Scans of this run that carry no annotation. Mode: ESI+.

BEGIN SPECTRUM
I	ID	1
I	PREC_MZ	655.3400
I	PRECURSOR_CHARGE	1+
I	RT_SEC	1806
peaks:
354.190  45
355.252  63
391.110  121
392.137  211
393.106  147
403.333  41
447.180  344
448.222  935
449.187  999
599.331  57
END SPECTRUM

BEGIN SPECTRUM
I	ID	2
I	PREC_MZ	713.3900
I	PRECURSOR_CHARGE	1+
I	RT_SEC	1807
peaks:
405.849  57
469.309  57
525.450  82
593.592  135
615.582  388
626.528  97
639.492  90
650.543  74
653.562  178
654.879  208
655.513  999
667.903  55
668.820  89
669.615  72
677.597  146
681.771  64
695.622  450
696.736  82
END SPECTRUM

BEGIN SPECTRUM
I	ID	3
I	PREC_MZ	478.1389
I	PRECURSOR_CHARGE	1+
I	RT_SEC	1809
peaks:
97.101  348
100.112  999
123.078  332
176.986  389
177.834  332
184.073  654
195.783  313
195.828  359
210.896  310
292.309  385
313.837  285
345.921  327
385.024  345
424.169  386
END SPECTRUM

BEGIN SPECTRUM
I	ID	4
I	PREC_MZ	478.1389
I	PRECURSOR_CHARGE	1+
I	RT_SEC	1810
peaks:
184.077  74
237.018  629
336.990  67
341.278  219
371.146  230
381.277  60
397.334  83
404.258  94
415.258  147
418.457  88
419.268  131
429.129  111
433.329  999
442.430  62
445.354  63
459.479  193
460.353  771
461.130  746
END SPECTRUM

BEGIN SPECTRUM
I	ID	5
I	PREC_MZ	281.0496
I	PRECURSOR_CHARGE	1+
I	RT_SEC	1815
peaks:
109.146  41
155.204  62
165.213  52
207.133  63
221.099  464
223.198  99
235.265  125
239.166  88
245.140  190
263.193  999
264.246  69
END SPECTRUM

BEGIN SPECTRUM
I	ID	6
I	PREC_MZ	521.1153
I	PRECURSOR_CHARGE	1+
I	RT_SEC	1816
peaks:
207.176  58
223.028  229
280.976  576
297.062  177
299.107  143
327.232  57
366.431  102
367.382  64
461.379  132
462.858  62
463.516  78
475.491  160
476.375  137
502.590  999
503.406  870
504.304  221
505.175  135
512.308  70
END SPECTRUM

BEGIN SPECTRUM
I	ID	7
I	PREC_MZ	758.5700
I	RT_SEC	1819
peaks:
183.997  999
280.967  279
282.074  43
341.097  78
355.030  69
429.089  159
503.112  292
504.169  52
573.438  50
699.523  95
740.620  111
END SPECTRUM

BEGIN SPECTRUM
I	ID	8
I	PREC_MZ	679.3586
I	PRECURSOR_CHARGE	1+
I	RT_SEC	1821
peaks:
367.335  157
494.461  146
535.445  243
546.573  229
584.701  204
604.644  143
605.425  198
606.559  301
615.595  163
619.642  176
621.479  436
623.306  147
632.609  133
633.777  154
643.152  260
660.560  257
661.498  999
662.477  394
END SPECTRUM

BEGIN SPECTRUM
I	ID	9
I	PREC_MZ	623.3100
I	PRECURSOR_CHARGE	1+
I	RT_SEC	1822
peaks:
147.116  60
148.119  32
189.163  20
239.046  19
244.996  59
295.108  31
296.112  26
321.027  28
377.090  52
378.093  49
433.152  274
434.156  448
435.158  141
566.249  20
623.314  999
END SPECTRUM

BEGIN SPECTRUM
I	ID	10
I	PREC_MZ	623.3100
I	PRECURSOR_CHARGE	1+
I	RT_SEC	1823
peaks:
239.030  45
295.144  45
296.134  45
321.060  53
351.245  48
352.259  71
377.156  117
378.160  110
433.245  681
434.208  999
435.210  209
453.173  41
454.165  74
509.259  50
510.272  172
511.256  40
566.349  205
567.340  55
END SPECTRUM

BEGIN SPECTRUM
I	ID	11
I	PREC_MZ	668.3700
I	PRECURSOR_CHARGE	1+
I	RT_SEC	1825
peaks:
280.117  44
510.186  185
511.188  239
567.249  96
622.310  124
623.313  999
END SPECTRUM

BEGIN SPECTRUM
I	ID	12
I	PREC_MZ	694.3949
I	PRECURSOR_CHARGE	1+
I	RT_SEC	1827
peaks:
184.149  63
509.563  184
551.656  115
553.750  41
595.747  47
613.662  90
621.346  999
622.427  175
631.674  73
649.722  81
659.576  42
675.693  98
676.600  193
677.486  59
END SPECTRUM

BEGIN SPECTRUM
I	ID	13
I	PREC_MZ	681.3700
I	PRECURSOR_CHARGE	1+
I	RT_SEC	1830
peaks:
184.107  84
262.219  102
298.172  86
437.242  60
465.566  63
496.562  98
501.580  54
566.349  56
567.471  68
580.436  59
621.424  319
622.391  999
625.466  55
628.318  83
635.712  72
637.607  62
639.395  125
663.504  213
END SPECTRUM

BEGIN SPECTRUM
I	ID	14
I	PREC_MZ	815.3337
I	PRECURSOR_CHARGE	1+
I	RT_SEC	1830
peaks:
116.968  423
184.072  999
185.076  67
195.035  946
END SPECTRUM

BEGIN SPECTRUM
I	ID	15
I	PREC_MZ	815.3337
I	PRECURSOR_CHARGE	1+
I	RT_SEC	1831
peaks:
184.045  248
195.016  999
628.726  63
629.648  553
630.647  783
634.552  54
673.598  57
674.588  118
675.540  45
796.709  112
797.639  137
END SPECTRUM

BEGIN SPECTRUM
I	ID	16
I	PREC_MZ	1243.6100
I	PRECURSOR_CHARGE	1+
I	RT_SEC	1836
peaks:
453.291  54
509.528  53
510.172  54
565.266  118
567.600  44
620.443  43
621.344  619
622.344  933
623.240  999
766.749  49
940.711  65
1127.498  76
END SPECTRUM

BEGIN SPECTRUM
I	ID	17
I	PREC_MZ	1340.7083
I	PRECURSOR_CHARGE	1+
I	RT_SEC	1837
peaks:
437.329  55
619.314  42
712.533  80
719.388  842
720.432  999
815.683  114
828.374  96
1084.937  44
1093.765  52
1153.746  114
1219.321  87
1322.993  105
END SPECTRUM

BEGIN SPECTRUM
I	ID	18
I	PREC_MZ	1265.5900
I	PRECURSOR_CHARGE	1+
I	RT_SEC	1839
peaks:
643.352  524
644.360  999
645.354  696
END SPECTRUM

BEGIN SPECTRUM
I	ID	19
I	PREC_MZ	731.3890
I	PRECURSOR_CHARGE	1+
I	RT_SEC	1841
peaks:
183.957  999
185.069  120
368.370  61
481.313  66
546.507  110
590.571  89
621.435  172
633.557  316
646.422  126
670.766  63
671.588  103
672.595  72
673.463  57
675.285  105
685.718  80
687.298  59
712.813  123
713.579  591
END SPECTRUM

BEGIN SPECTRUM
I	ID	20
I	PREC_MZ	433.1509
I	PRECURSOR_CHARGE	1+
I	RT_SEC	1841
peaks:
215.087  75
222.997  70
244.961  110
279.067  212
320.997  294
377.094  999
END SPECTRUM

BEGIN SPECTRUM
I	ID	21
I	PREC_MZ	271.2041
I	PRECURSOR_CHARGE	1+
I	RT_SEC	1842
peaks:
121.096  76
159.055  500
213.237  64
215.117  999
253.234  102
END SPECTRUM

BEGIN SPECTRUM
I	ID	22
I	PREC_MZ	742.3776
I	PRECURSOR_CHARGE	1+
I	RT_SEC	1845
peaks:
184.072  193
313.120  74
369.181  176
543.188  477
599.249  999
655.312  747
684.225  41
END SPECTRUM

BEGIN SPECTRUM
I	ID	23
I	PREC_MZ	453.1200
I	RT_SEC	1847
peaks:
159.080  42
175.015  39
223.051  854
241.062  248
279.114  125
297.124  59
397.059  531
453.121  999
END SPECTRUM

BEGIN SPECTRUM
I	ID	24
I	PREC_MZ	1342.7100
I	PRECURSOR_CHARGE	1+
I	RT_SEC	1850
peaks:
659.383  216
703.543  137
705.188  254
706.436  116
720.405  264
721.348  121
722.280  999
1040.510  132
1181.565  129
1236.605  111
1255.191  113
1255.926  337
1281.804  203
1298.515  103
1306.616  383
1323.952  260
1324.989  195
1325.977  104
END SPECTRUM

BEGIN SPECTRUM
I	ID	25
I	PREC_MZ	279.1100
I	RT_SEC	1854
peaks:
148.978  80
187.109  90
192.944  50
204.990  361
215.120  380
222.991  999
261.167  116
END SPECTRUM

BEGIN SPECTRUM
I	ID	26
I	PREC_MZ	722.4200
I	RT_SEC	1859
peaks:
183.991  115
359.343  156
537.527  77
598.708  64
621.500  51
622.453  395
623.356  999
659.596  46
662.550  42
677.580  50
704.452  299
705.417  196
END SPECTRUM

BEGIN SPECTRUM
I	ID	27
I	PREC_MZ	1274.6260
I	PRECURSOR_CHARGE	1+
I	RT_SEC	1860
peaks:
538.974  276
581.379  350
906.567  425
987.388  552
1003.724  314
1112.569  332
1123.823  367
1129.328  379
1176.502  480
1187.879  565
1189.689  924
1198.325  321
1214.929  552
1216.916  589
1232.462  999
1242.580  303
1244.837  691
1256.632  569
END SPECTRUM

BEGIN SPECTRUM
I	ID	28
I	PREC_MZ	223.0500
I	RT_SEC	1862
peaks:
123.088  90
125.132  43
135.089  51
143.100  58
149.097  98
158.936  42
163.024  70
165.182  148
167.120  51
177.030  883
178.121  47
179.073  48
187.031  115
205.058  999
205.867  94
207.067  205
END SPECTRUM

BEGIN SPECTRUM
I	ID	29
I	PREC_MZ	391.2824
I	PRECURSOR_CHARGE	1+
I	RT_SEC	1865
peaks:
113.062  300
148.985  922
166.969  191
261.076  221
279.074  999
373.339  54
END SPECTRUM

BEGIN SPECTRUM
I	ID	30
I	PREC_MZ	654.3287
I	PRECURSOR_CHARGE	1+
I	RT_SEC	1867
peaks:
469.518  48
598.333  139
609.485  47
636.735  178
637.384  999
END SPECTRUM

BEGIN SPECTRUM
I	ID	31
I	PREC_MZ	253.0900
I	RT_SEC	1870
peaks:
100.073  47
113.138  53
121.151  55
137.090  64
147.150  54
151.126  87
165.136  52
169.017  104
175.083  59
176.905  50
192.991  141
195.009  788
197.092  132
207.177  93
210.979  993
217.138  189
225.059  47
235.130  999
END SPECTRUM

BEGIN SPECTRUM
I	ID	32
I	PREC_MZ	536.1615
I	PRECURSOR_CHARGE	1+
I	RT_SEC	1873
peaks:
147.065  44
149.044  597
167.055  132
221.083  136
223.062  111
239.094  56
281.050  778
299.060  999
326.964  58
341.017  104
344.975  231
359.027  157
415.035  462
END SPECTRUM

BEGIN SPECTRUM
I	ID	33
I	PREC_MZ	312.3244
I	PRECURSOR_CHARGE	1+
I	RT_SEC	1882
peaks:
152.192  88
164.127  70
165.210  88
183.225  161
237.269  71
249.069  74
250.219  73
252.256  112
254.225  152
256.307  70
267.163  440
270.193  159
276.249  260
277.111  120
280.269  78
284.354  213
294.198  999
295.182  396
END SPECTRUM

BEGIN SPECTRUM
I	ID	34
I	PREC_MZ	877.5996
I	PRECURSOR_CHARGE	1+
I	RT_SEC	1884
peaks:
163.111  97
184.072  59
219.173  999
336.190  617
364.185  231
396.211  50
470.226  72
498.294  93
554.356  81
END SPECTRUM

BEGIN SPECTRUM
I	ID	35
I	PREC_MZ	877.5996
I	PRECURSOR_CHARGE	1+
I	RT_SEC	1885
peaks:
219.167  360
336.170  98
364.264  313
396.186  421
470.255  635
526.286  109
554.404  50
558.301  262
576.319  999
614.382  148
632.386  466
660.537  87
688.444  306
720.552  64
772.692  132
776.525  81
791.597  69
859.729  57
END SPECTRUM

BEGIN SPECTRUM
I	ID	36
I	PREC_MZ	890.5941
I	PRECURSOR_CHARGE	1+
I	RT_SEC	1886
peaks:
361.254  216
363.416  366
385.375  107
387.373  183
505.445  165
510.331  233
606.259  104
622.671  141
652.498  107
687.692  138
705.641  999
718.733  177
724.643  155
771.544  209
803.738  433
831.813  133
872.663  621
873.690  280
END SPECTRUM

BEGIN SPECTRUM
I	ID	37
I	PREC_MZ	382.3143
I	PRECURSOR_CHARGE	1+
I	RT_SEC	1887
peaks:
103.035  999
175.087  579
322.345  76
337.150  328
339.952  45
346.316  83
347.241  45
364.250  392
365.290  134
END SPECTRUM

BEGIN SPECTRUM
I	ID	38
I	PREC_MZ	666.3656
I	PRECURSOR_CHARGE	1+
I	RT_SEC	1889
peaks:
223.051  49
271.204  71
279.113  85
335.175  98
433.151  65
453.120  86
509.182  404
565.245  122
621.307  999
END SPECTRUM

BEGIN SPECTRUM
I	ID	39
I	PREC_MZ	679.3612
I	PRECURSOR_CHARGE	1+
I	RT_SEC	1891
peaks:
184.156  120
341.188  102
494.690  141
515.206  89
579.692  122
603.159  100
605.248  122
615.608  134
616.520  97
618.827  103
619.528  140
621.359  153
623.299  99
634.519  153
647.567  132
660.608  276
661.494  999
662.624  302
END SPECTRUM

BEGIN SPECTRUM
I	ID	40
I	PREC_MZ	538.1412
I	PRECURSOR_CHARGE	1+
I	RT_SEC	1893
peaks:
104.106  999
149.044  836
151.041  227
167.054  203
184.072  459
221.084  112
281.050  533
282.050  266
283.047  624
299.060  689
300.061  307
301.057  811
344.974  132
345.973  111
346.973  291
361.027  150
417.032  272
419.850  158
END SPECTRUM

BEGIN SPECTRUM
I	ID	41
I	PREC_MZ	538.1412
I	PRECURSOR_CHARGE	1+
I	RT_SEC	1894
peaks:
281.047  110
282.016  48
282.999  124
475.355  49
493.486  89
505.086  370
519.414  51
520.453  175
521.147  999
END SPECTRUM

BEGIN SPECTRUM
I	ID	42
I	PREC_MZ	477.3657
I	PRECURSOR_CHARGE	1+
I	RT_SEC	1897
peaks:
123.166  72
222.091  119
255.240  49
270.338  57
363.400  61
365.267  49
370.197  164
401.480  62
403.396  138
414.496  68
417.226  118
418.493  65
419.407  71
432.208  192
435.312  93
444.103  49
459.366  999
460.218  582
END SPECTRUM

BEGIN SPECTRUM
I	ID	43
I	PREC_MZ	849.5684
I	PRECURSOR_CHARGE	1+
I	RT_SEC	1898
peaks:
163.111  193
184.072  116
207.173  42
219.173  999
336.189  509
364.184  291
442.233  41
470.225  100
498.293  81
554.358  61
576.277  45
660.394  44
END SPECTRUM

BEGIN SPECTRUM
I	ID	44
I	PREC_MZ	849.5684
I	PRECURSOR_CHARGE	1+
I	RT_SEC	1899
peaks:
219.093  236
364.193  91
396.156  393
470.282  434
526.202  94
558.267  999
576.251  791
613.443  61
614.393  558
631.717  123
632.375  412
664.567  108
688.306  321
720.438  304
762.600  64
776.312  759
831.641  253
832.613  570
END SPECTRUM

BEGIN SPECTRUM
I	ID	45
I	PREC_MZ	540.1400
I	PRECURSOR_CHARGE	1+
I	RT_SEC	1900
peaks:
283.115  76
284.110  56
285.095  46
355.235  48
435.211  105
437.372  56
459.398  183
477.396  451
479.581  45
480.336  82
482.418  70
494.405  118
495.417  338
507.075  252
521.482  155
522.359  504
523.180  999
524.018  65
END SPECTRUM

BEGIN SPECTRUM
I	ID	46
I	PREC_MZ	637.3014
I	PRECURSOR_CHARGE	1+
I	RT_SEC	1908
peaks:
337.022  103
393.084  203
469.114  68
525.177  498
581.239  999
637.301  160
END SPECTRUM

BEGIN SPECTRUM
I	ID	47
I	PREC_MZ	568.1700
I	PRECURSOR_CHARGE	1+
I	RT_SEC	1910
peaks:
283.105  43
505.362  127
523.106  999
550.341  114
551.499  41
END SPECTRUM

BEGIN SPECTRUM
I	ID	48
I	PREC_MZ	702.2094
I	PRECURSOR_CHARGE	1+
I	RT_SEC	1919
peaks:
206.995  93
222.970  235
281.050  215
296.911  373
355.076  385
371.146  678
429.118  788
445.085  999
467.446  103
519.169  91
604.475  152
640.863  105
651.324  100
666.076  135
667.115  987
683.929  272
684.751  440
685.565  255
END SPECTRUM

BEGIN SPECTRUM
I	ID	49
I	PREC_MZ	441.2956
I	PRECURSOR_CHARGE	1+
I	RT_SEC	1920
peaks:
129.013  109
267.279  158
269.154  404
283.171  618
287.268  236
301.141  123
309.218  118
315.147  423
327.315  106
329.171  118
348.995  115
378.327  109
381.338  425
385.356  139
395.411  103
396.314  291
423.244  999
424.382  289
END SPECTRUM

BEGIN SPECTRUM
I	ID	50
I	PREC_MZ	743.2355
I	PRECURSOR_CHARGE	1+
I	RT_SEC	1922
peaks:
184.091  349
196.994  153
321.290  167
523.615  130
525.403  167
548.559  319
558.590  134
570.554  341
601.587  176
602.564  299
644.573  319
645.712  583
680.815  131
683.520  999
684.600  425
698.464  225
724.742  773
725.641  735
END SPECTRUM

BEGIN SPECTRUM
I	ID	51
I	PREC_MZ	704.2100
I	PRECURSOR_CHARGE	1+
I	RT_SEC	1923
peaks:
184.054  449
223.114  160
355.280  140
357.132  156
371.264  196
373.127  319
429.138  265
430.180  326
431.136  438
445.312  476
446.249  395
447.136  795
521.171  250
653.214  154
668.723  371
669.330  999
686.044  142
686.902  220
END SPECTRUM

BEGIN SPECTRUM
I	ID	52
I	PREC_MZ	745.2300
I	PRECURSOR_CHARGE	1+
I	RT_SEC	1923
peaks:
184.097  999
227.251  221
411.405  152
465.235  147
533.312  209
560.573  199
580.459  148
603.670  229
604.670  572
671.550  189
684.601  151
685.600  440
686.509  219
701.523  218
709.663  463
723.593  252
727.037  231
727.805  577
END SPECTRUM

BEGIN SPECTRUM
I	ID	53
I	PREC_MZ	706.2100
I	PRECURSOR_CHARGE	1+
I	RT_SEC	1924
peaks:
184.056  999
373.173  68
375.140  40
431.224  67
432.151  64
433.157  85
446.163  92
447.150  85
448.114  69
449.222  67
671.076  283
688.471  156
END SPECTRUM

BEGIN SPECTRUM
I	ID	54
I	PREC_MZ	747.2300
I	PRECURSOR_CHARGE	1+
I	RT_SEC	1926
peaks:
184.023  999
185.062  59
463.346  65
465.297  58
603.587  53
606.673  67
617.539  86
648.664  47
649.576  175
687.732  48
688.535  53
728.652  109
729.672  199
END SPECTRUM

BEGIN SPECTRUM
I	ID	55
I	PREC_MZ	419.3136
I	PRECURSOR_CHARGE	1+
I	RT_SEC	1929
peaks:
85.111  180
113.070  115
127.048  682
141.100  125
148.996  47
261.052  170
275.075  999
279.135  52
289.166  166
293.163  217
END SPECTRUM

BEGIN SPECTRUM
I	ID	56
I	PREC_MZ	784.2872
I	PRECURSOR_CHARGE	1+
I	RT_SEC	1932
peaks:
183.959  809
184.979  73
207.925  135
364.248  197
421.331  251
577.552  166
599.530  999
600.578  151
642.339  100
643.615  454
686.605  65
697.531  153
724.667  371
725.518  368
752.646  68
765.697  145
766.577  361
767.598  68
END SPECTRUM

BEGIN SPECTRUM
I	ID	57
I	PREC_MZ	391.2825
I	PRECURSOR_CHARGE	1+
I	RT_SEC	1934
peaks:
71.094  128
113.070  323
148.940  999
166.966  200
261.057  241
279.109  970
373.340  72
END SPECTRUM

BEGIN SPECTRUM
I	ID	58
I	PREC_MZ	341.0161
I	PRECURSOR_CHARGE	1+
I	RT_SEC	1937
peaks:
242.280  48
281.268  54
284.353  44
305.290  450
322.310  86
323.321  999
324.357  98
325.076  177
END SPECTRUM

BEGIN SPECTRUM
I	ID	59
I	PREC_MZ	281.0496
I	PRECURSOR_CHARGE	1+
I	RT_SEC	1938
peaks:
221.139  6
254.962  6
265.018  125
266.997  27
281.050  999
END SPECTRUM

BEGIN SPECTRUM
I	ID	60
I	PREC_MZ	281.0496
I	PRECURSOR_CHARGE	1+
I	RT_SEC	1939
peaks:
97.037  41
113.142  46
122.907  57
221.008  183
223.026  49
235.166  123
237.129  51
245.110  191
253.140  43
262.292  70
263.204  999
264.182  51
END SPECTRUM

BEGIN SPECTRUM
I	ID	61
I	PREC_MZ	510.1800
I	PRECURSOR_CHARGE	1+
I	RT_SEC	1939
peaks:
237.078  999
238.078  335
239.075  786
END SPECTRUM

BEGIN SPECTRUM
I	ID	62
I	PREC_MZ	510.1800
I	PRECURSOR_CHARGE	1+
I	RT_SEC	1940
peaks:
237.060  129
238.054  54
239.067  134
460.344  44
461.167  999
461.802  51
END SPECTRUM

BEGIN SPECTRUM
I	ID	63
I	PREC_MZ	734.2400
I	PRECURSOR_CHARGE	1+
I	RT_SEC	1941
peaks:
184.029  999
184.901  40
283.091  65
299.134  44
357.163  79
358.110  49
372.174  59
373.101  184
374.178  106
375.164  76
431.161  287
432.146  120
433.077  141
447.264  157
448.179  147
449.194  181
670.302  57
671.257  233
END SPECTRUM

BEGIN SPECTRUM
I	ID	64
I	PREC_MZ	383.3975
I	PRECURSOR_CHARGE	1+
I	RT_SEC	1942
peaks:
103.049  501
104.129  114
123.078  128
175.117  241
176.188  186
203.177  104
239.265  99
247.260  278
267.301  122
271.164  121
297.174  95
319.126  115
323.347  203
337.212  96
338.353  852
347.282  175
365.345  999
366.206  219
END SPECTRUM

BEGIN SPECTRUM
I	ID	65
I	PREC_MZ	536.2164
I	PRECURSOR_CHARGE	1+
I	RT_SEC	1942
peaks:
149.044  527
167.055  123
221.083  123
223.062  107
239.095  54
281.050  788
299.060  999
326.964  55
341.016  77
344.974  237
359.027  154
415.034  456
END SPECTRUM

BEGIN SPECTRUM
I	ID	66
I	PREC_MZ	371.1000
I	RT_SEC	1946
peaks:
116.968  142
195.035  999
268.948  83
285.008  102
310.995  101
329.006  106
353.042  44
355.068  116
END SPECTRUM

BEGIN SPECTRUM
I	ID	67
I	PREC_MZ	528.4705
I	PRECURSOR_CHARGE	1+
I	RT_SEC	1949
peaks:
251.125  120
366.383  97
411.247  92
423.252  151
429.346  227
441.381  119
447.314  361
451.485  105
465.402  850
467.450  115
468.443  190
470.353  374
483.399  718
493.474  107
510.345  999
511.373  904
516.603  149
519.940  91
END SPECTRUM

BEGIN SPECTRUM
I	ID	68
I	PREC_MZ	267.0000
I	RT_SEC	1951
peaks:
123.109  128
125.041  55
137.132  55
151.133  63
153.105  45
169.108  263
179.100  50
183.050  64
207.133  95
209.135  95
211.197  222
221.125  145
225.054  60
231.163  186
239.201  71
248.161  134
249.118  999
250.096  49
END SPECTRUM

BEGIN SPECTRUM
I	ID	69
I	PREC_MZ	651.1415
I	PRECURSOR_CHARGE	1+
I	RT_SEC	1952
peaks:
184.228  463
185.191  180
211.252  212
221.102  442
239.175  189
255.102  252
341.416  600
429.108  297
461.474  193
553.620  178
577.576  223
591.468  246
593.547  323
595.403  494
605.512  311
607.792  288
632.713  533
633.495  999
END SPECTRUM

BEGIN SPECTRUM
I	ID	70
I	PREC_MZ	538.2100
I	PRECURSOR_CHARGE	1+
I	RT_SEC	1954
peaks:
104.106  465
149.044  991
151.041  207
167.055  181
184.072  218
281.050  710
282.051  288
283.047  855
299.060  842
300.061  467
301.057  999
343.011  172
344.973  166
346.971  311
361.024  199
397.364  176
417.033  828
478.865  147
END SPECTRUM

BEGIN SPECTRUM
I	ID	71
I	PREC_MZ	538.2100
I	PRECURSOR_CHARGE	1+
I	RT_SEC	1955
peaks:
281.052  90
282.060  56
283.042  132
397.357  65
461.188  69
475.424  43
493.375  85
505.117  364
519.777  59
520.535  394
521.181  999
END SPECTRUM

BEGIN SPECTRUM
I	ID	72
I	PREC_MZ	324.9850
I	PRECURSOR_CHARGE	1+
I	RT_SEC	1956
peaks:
123.127  50
153.113  73
177.219  66
223.189  60
236.251  61
251.146  74
265.121  122
267.129  71
279.263  222
280.170  162
281.105  69
282.177  61
283.151  80
289.265  155
293.311  62
306.281  204
307.212  999
308.177  88
END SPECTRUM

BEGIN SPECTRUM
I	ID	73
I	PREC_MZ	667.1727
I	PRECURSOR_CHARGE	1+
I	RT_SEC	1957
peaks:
184.072  76
279.113  44
311.292  59
335.175  48
336.180  55
453.124  55
454.121  75
509.183  137
510.186  349
566.249  131
621.307  48
622.310  999
END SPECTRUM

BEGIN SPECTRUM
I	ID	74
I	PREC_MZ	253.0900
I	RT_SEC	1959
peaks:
123.163  77
135.058  44
151.144  90
165.217  42
169.069  138
183.230  40
193.060  146
195.002  589
196.097  52
197.190  106
207.251  116
211.000  999
217.204  190
225.200  52
235.122  959
236.104  115
END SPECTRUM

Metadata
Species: Mus musculus
Acquired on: LTQ Orbitrap Velos
Method: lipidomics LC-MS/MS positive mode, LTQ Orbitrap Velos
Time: 4 days
Material: lung
Study: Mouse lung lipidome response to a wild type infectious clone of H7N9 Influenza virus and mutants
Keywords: omics, lipidomics, H7N9
